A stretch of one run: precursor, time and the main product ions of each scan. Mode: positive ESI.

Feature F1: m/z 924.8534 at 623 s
n;mass;abundance %
1;133.1015;1
2;189.1637;1
3;203.1797;5
4;265.2529;3
5;269.2268;6
6;287.2378;10
7;313.2726;1
8;315.2693;1
9;337.2747;2
10;339.2904;13
11;341.3054;1
12;575.5045;12
13;577.5190;5
14;601.5207;13
15;601.6241;1
16;603.5356;100
17;623.5035;8
18;625.5203;53
19;627.5358;16
20;651.5356;14
21;889.7662;4
22;907.7778;37
23;921.8643;4

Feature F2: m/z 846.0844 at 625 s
n;mass;abundance %
1;95.0906;5
2;184.0737;6
3;261.2242;3
4;263.2424;2
5;277.2310;2
6;338.2776;3
7;473.3277;16
8;523.4625;6
9;537.4861;17
10;545.4547;9
11;547.4744;59
12;548.4753;100
13;550.4849;4
14;551.5098;21
15;565.5209;7
16;572.4689;12
17;573.4885;7
18;574.4846;10
19;574.5078;9
20;575.5019;6
21;576.5146;7
22;589.4797;14
23;599.4923;6
24;599.5090;22
25;600.5075;71
26;602.5015;5
27;602.5216;4
28;743.6245;13
29;810.7044;7
30;828.7241;39

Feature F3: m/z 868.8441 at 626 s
n;mass;abundance %
1;262.2532;13
2;264.2681;10
3;392.3912;2
4;547.4794;2
5;549.4892;1
6;569.4485;1
7;571.4689;2
8;573.4863;1
9;573.4965;1
10;584.5736;3
11;586.5913;4
12;597.4913;2
13;599.4973;2
14;612.4636;1
15;612.5060;1
16;612.6052;13
17;614.6241;4
18;623.5059;1
19;627.5319;1
20;791.5601;1
21;810.6060;2
22;850.7405;1
23;851.7003;2
24;851.7302;1
25;853.7285;7
26;865.9696;1
27;866.0817;1
28;868.8490;100

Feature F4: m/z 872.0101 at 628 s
n;mass;abundance %
1;277.2154;8
2;288.2388;4
3;339.2856;4
4;524.4714;9
5;545.4879;4
6;550.4886;11
7;571.4669;9
8;572.4664;4
9;573.4854;61
10;574.4915;100
11;575.5051;18
12;576.5048;20
13;576.5489;7
14;577.5157;26
15;589.4828;25
16;589.5126;8
17;598.4905;27
18;599.4998;35
19;600.5104;79
20;601.5190;22
21;602.5261;6
22;615.4989;36
23;836.7053;4
24;853.7464;23
25;854.7353;61
26;857.7623;5
27;868.9647;5
28;869.0007;6

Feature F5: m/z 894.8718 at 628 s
n;mass;abundance %
1;262.2516;1
2;264.2682;18
3;392.3896;2
4;573.4858;1
5;597.4847;4
6;599.5020;2
7;612.5130;1
8;612.6044;2
9;614.4863;1
10;614.5172;1
11;614.6221;24
12;623.5069;2
13;829.6677;1
14;877.7194;2
15;879.7465;10
16;891.9126;1
17;892.0345;1
18;894.8638;100

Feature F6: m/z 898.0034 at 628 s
n;mass;abundance %
1;245.2258;2
2;263.2365;3
3;264.2674;2
4;265.2786;2
5;575.5067;5
6;576.5048;9
7;597.4906;4
8;598.4884;6
9;599.5015;44
10;600.5067;100
11;601.5162;5
12;602.5236;7
13;603.5347;4
14;613.4846;2
15;615.4941;9
16;624.5054;5
17;862.7455;3
18;879.7442;3
19;880.7501;51
20;894.7622;5

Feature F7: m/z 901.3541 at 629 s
n;mass;abundance %
1;263.2376;3
2;265.2523;2
3;337.2734;1
4;339.2893;2
5;341.3033;1
6;575.5019;2
7;577.5188;2
8;599.5046;33
9;600.5095;2
10;601.5201;100
11;602.5224;5
12;603.5353;95
13;604.5377;3
14;605.5505;2
15;627.5371;3
16;865.7637;3
17;883.7759;24
18;884.7799;2
19;897.9479;2

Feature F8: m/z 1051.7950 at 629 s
n;mass;abundance %
1;116.9691;6
2;134.9781;2
3;152.9879;2
4;168.9855;3
5;184.0731;2
6;195.0361;100
7;196.0329;3
8;197.0493;1
9;602.5364;2
10;632.6434;2
11;846.7299;2
12;857.7723;2
13;893.7551;4
14;905.7668;12
15;906.7420;2
16;906.7714;3
17;907.7864;6
18;908.7921;1
19;926.8217;3
20;930.7584;1
21;931.7712;3
22;963.6881;1
23;991.8020;3
24;995.7864;3
25;1016.8154;2
26;1033.5944;2
27;1033.8461;3
28;1033.8745;1

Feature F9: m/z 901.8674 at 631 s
n;mass;abundance %
1;261.2209;1
2;263.2368;3
3;264.2401;1
4;265.2524;2
5;337.2748;1
6;339.2877;3
7;340.2914;1
8;551.5034;4
9;552.5059;4
10;575.5023;1
11;576.5051;2
12;577.5184;7
13;578.5223;10
14;599.5029;19
15;600.5068;36
16;601.5193;56
17;602.5223;100
18;603.5347;52
19;604.5376;89
20;605.5499;4
21;606.5521;8
22;627.5346;7
23;628.5369;14
24;866.7684;5
25;883.7782;1
26;884.7802;43
27;898.9443;5

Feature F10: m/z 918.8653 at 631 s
n;mass;abundance %
1;264.2684;9
2;265.2618;1
3;323.0972;1
4;392.3840;1
5;550.1983;1
6;568.5043;1
7;575.5005;1
8;599.4965;1
9;601.5078;1
10;603.5364;2
11;604.5366;1
12;605.5571;1
13;606.5619;1
14;614.6226;15
15;617.5782;1
16;619.5605;3
17;620.5583;1
18;621.4750;1
19;621.5740;1
20;623.4998;1
21;623.5253;1
22;625.5115;1
23;648.5007;1
24;828.6627;1
25;858.6920;1
26;858.7104;2
27;900.7642;2
28;900.8862;3
29;901.7726;1
30;902.9428;1
31;905.7587;27
32;915.8124;1
33;915.8433;2
34;918.8590;100

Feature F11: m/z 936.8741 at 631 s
n;mass;abundance %
1;252.2701;1
2;264.2687;14
3;282.2785;2
4;602.6244;2
5;614.6273;8
6;632.6337;100
7;918.7215;1
8;918.8602;3
9;919.7340;1
10;936.8718;36

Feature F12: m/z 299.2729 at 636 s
n;mass;abundance %
1;119.0854;13
2;130.9380;42
3;131.0868;12
4;133.0999;4
5;163.1585;3
6;187.0029;55
7;217.0169;100
8;239.0019;88
9;243.0625;24
10;299.2742;95

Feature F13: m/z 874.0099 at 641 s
n;mass;abundance %
1;263.2368;3
2;313.2746;1
3;573.4879;10
4;574.4913;19
5;575.5037;52
6;576.5069;100
7;577.5155;3
8;578.5253;4
9;599.5040;24
10;600.5074;65
11;601.5211;9
12;602.5227;20
13;603.5342;1
14;838.7309;3
15;856.7482;40
16;870.9949;4

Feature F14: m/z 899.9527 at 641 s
n;mass;abundance %
1;263.2377;3
2;264.2393;2
3;337.2756;1
4;339.2912;1
5;577.5184;2
6;578.5232;3
7;599.5040;30
8;600.5066;64
9;601.5179;51
10;602.5225;100
11;603.5320;2
12;604.5378;4
13;626.5193;2
14;864.7502;4
15;882.7624;48
16;896.9230;1
17;896.9590;2

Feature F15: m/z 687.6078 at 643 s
n;mass;abundance %
1;179.1835;2
2;189.1699;2
3;193.1210;1
4;233.2470;2
5;303.2308;4
6;369.3550;1
7;383.3694;8
8;385.3062;1
9;385.3279;2
10;397.3127;4
11;589.4940;3
12;671.5760;11
13;687.6077;100

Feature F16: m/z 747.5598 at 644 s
n;mass;abundance %
1;105.0722;1
2;121.1040;1
3;147.1160;2
4;149.1312;1
5;161.1320;1
6;165.1638;1
7;175.1485;2
8;184.0759;1
9;189.1655;1
10;195.0390;1
11;229.1961;1
12;233.2287;1
13;243.2085;1
14;259.2440;1
15;287.2766;1
16;313.2894;1
17;319.1952;29
18;337.2134;4
19;351.2292;5
20;369.3541;33
21;379.2184;15
22;649.5394;1
23;745.1785;2
24;747.5626;100

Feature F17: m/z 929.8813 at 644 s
n;mass;abundance %
1;315.2704;4
2;577.5224;5
3;578.5262;6
4;579.5365;16
5;580.5372;22
6;599.5066;22
7;600.5059;45
8;601.5208;21
9;602.5235;35
10;603.5287;12
11;604.5386;20
12;605.5511;15
13;606.5540;27
14;608.5680;6
15;627.5378;23
16;628.5368;41
17;629.5496;34
18;630.5543;77
19;631.5658;56
20;632.5702;100
21;633.5853;4
22;634.5865;7
23;655.5699;13
24;656.5702;29
25;894.7975;9
26;912.8109;82
27;926.8838;4

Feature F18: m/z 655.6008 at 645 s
n;mass;abundance %
1;147.1126;1
2;287.2562;24
3;655.5977;100

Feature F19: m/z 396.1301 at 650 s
n;mass;abundance %
1;101.0609;27
2;147.1137;11
3;149.0250;86
4;163.1483;45
5;201.0443;100
6;202.0589;50
7;243.2148;41

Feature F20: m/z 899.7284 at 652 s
n;mass;abundance %
1;263.2385;2
2;337.2740;1
3;340.2927;2
4;577.5210;2
5;578.5198;3
6;599.5018;30
7;600.5084;66
8;601.5189;52
9;602.5225;100
10;603.5309;2
11;604.5400;4
12;605.5496;3
13;864.7661;3
14;881.7621;2
15;882.7648;41
16;883.7723;7
17;896.9384;4

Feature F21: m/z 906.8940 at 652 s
n;mass;abundance %
1;265.2510;2
2;575.5048;3
3;576.5096;10
4;577.5160;20
5;578.5245;4
6;579.5287;4
7;589.4861;2
8;603.5352;20
9;604.5390;77
10;605.5447;100
11;606.5545;65
12;607.5601;85
13;608.5698;29
14;609.5729;28
15;615.4999;3
16;624.5040;3
17;631.5686;3
18;632.5684;10
19;633.5760;18
20;871.7390;3
21;889.8094;5
22;903.8851;2
23;903.9456;2

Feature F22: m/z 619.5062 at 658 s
n;mass;abundance %
1;151.0778;1
2;241.1172;1
3;243.1056;2
4;265.2526;1
5;297.1492;14
6;299.1667;1
7;353.2120;2
8;395.2581;1
9;413.3468;2
10;414.3459;1
11;489.3656;1
12;507.3851;4
13;559.3096;1
14;561.4684;1
15;562.4395;2
16;563.4459;19
17;591.5060;1
18;601.5132;1
19;619.5084;100

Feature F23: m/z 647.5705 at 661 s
n;mass;abundance %
1;177.1628;100
2;453.0919;80

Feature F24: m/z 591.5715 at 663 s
n;mass;abundance %
1;57.0711;1
2;69.0739;1
3;85.1063;2
4;123.1183;2
5;135.1138;1
6;169.1945;1
7;195.0320;1
8;195.0390;1
9;265.2507;1
10;265.2626;1
11;573.4669;1
12;591.5676;100

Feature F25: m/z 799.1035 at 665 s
n;mass;abundance %
1;217.0181;60
2;393.0379;2
3;411.0476;100
4;524.4711;2
5;525.4854;2
6;587.0595;9
7;603.0425;1
8;605.0755;31
9;781.0829;2
10;799.1085;15

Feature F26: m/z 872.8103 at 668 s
n;mass;abundance %
1;245.2262;1
2;261.2229;1
3;263.2361;4
4;313.2738;1
5;337.2728;1
6;573.4881;23
7;574.4904;2
8;575.5041;100
9;577.5175;5
10;599.5040;65
11;600.5020;1
12;601.5196;22
13;837.7322;3
14;853.7326;2
15;855.7460;32
16;870.0084;2

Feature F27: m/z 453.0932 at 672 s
n;mass;abundance %
1;133.1016;3
2;135.1130;1
3;147.1158;2
4;175.1497;2
5;217.0186;47
6;259.0654;100
7;453.0953;24

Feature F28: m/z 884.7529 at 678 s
n;mass;abundance %
1;165.0886;1
2;456.1757;1
3;456.3824;20
4;579.5265;1
5;587.5057;3
6;587.5427;1
7;597.5077;1
8;599.5011;2
9;600.5192;1
10;601.5157;1
11;602.5322;2
12;623.5028;1
13;628.5393;1
14;867.7598;1
15;879.7455;14
16;884.7646;100

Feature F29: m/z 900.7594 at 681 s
n;mass;abundance %
1;263.2366;2
2;265.2526;2
3;339.2896;2
4;599.5033;7
5;599.6190;1
6;600.5063;5
7;601.5185;100
8;602.5229;9
9;603.5332;62
10;605.5466;1
11;627.5352;1
12;865.7606;2
13;883.7737;18
14;897.9396;2

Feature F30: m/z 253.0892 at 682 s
n;mass;abundance %
1;59.0640;46
2;88.9382;2
3;114.9527;3
4;116.9685;80
5;134.9783;7
6;152.9891;4
7;195.0363;100
8;253.0898;8

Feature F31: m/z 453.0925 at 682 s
n;mass;abundance %
1;156.9630;2
2;217.0182;39
3;258.2650;2
4;259.0652;100
5;453.0919;37

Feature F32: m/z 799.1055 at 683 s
n;mass;abundance %
1;217.0180;51
2;393.0315;1
3;393.0486;1
4;411.0467;100
5;587.0579;7
6;605.0746;31
7;781.1021;1
8;799.1081;11

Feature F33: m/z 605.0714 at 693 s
n;mass;abundance %
1;217.0174;100
2;411.0460;90
3;411.1080;1
4;587.0555;6
5;605.0722;14

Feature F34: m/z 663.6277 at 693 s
n;mass;abundance %
1;57.0760;1
2;95.0860;1
3;325.2119;1
4;327.0881;1
5;383.1414;1
6;439.2058;3
7;495.2681;11
8;497.5084;1
9;551.3268;12
10;607.3877;12
11;661.5289;1
12;663.6300;100

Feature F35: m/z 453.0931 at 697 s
n;mass;abundance %
1;217.0170;40
2;259.0649;100
3;259.9021;1
4;453.0913;19

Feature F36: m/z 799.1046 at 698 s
n;mass;abundance %
1;217.0178;60
2;393.0371;3
3;411.0465;100
4;545.0114;1
5;587.0580;8
6;605.0757;28
7;781.0723;1
8;781.0967;1
9;799.1030;13

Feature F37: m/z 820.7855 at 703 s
n;mass;abundance %
1;263.2367;4
2;519.4424;7
3;520.4435;3
4;521.4565;51
5;522.4594;3
6;523.4724;75
7;547.4728;97
8;549.4885;24
9;575.5047;100
10;577.5190;8
11;602.5232;2
12;603.5347;28
13;803.7121;5
14;818.1370;4

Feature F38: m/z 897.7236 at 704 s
n;mass;abundance %
1;263.2365;2
2;575.5018;4
3;576.5088;6
4;597.4847;3
5;598.4946;6
6;599.5034;49
7;600.5071;100
8;601.5220;4
9;602.5240;7
10;603.5342;2
11;615.4967;4
12;624.5073;2
13;862.7308;3
14;879.7490;3
15;880.7498;46
16;894.8911;2

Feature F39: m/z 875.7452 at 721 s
n;mass;abundance %
1;263.2371;3
2;265.2527;2
3;574.4931;2
4;575.5041;54
5;576.5080;97
6;577.5195;47
7;578.5233;82
8;601.5196;47
9;602.5237;100
10;603.5353;5
11;604.5386;10
12;840.7523;3
13;858.7633;19
14;873.0120;5

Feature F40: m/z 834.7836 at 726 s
n;mass;abundance %
1;184.0733;14
2;263.2368;4
3;533.4572;2
4;535.4729;28
5;536.4753;2
6;537.4880;82
7;547.4722;15
8;549.4877;10
9;561.4881;96
10;563.5034;19
11;575.5036;100
12;577.5184;9
13;578.5236;3
14;589.5189;18
15;603.5341;6
16;817.7224;5
17;832.0895;2

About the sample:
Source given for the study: Homo sapiens/Rattus norvegicus
Study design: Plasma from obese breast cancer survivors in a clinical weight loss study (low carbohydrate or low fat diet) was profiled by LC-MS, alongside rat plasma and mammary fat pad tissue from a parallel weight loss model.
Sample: method: QTOF positive mode
Data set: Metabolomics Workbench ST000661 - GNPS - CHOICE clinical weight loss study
